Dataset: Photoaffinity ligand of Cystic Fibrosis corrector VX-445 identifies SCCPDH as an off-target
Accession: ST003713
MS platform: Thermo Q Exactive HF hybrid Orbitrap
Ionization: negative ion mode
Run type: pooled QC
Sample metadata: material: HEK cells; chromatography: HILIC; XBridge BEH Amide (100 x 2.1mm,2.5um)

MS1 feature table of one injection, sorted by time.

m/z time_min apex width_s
185.003 1.27 1.6e4 10
271.228 1.27 7.9e4 3
373.011 1.27 6.6e4 53
170.987 1.27 6.2e4 66
299.259 1.27 5.6e4 4
358.995 1.27 5.2e4 26
435.188 1.27 5.0e4 4
463.219 1.27 4.4e4 6
511.080 1.27 4.2e4 4
505.051 1.27 4.0e4 7
361.064 1.27 3.8e4 4
449.044 1.27 3.5e4 5
451.039 1.27 3.1e4 8
509.026 1.27 2.7e4 6
367.020 1.27 2.6e4 19
338.989 1.27 2.4e4 20
468.993 1.27 2.3e4 6
369.035 1.27 2.2e4 7
582.050 1.27 2.1e4 4
393.018 1.27 2.0e4 8
511.003 1.27 1.8e4 5
197.808 1.28 3.3e4 7
199.805 1.28 1.8e4 5
216.993 1.28 1.6e4 45
104.025 1.30 1.4e5 3
121.040 1.30 9.9e4 2
144.044 1.30 5.3e4 4
94.005 1.30 3.6e4 3
138.019 1.30 8.3e4 5
195.811 1.30 2.7e4 5
188.933 1.30 1.8e4 7
437.061 1.33 2.5e4 5
285.207 1.33 2.4e4 5
211.046 1.34 4.3e4 3
379.002 1.34 3.1e4 55
243.160 1.34 2.7e4 4
219.030 1.34 2.6e4 3
434.991 1.34 2.6e4 14
99.045 1.34 2.5e4 10
247.963 1.34 2.5e4 3
215.093 1.34 2.4e4 5
419.015 1.34 2.4e4 45
255.026 1.34 2.3e4 25
579.029 1.34 2.2e4 4
245.003 1.34 2.2e4 29
457.013 1.34 1.8e4 51
241.039 1.35 1.5e5 5
287.045 1.35 7.2e4 3
171.102 1.35 6.3e4 6
351.009 1.35 4.6e4 72
247.000 1.35 3.3e4 76
515.016 1.35 2.8e4 17
229.144 1.35 2.6e4 3
244.985 1.35 2.6e4 51
509.026 1.35 2.2e4 6
242.038 1.35 2.1e4 3
481.031 1.35 2.0e4 16
211.000 1.35 1.7e4 43
359.014 1.35 1.7e4 8
252.991 1.35 1.7e4 24
565.012 1.35 1.7e4 8
317.023 1.35 1.7e4 45
300.026 1.36 9.9e4 4
121.029 1.36 7.3e4 5
423.009 1.36 5.8e4 9
377.005 1.36 4.9e4 5
317.037 1.36 2.4e4 4
377.023 1.36 2.0e4 7
393.018 1.36 1.9e4 27
353.014 1.36 7.3e4 4
301.023 1.36 5.7e4 4
380.033 1.36 5.2e4 4
199.097 1.36 3.6e4 4
363.043 1.36 3.5e4 4
215.129 1.36 2.8e4 4
187.007 1.36 2.5e4 3
135.044 1.36 2.0e4 4
533.006 1.36 1.7e4 40
347.135 1.36 1.6e4 3
287.223 1.36 1.6e4 2
345.032 1.37 7.3e4 4
187.134 1.37 2.4e4 5
507.009 1.37 2.2e4 8
127.039 1.37 1.8e4 4
425.025 1.37 1.8e4 71
459.028 1.37 1.7e4 33
463.039 1.37 1.7e4 6
439.021 1.37 1.7e4 42
431.031 1.37 6.2e4 6
375.025 1.37 3.2e4 6
551.035 1.37 1.7e4 6
241.108 1.37 3.1e4 5
333.156 1.37 2.5e4 5
205.009 1.37 2.5e4 120
549.019 1.37 2.1e4 4
531.009 1.37 2.0e4 45
288.992 1.37 1.9e4 43
115.920 1.38 4.2e4 15
192.989 1.38 3.5e4 42
117.928 1.38 2.9e4 36
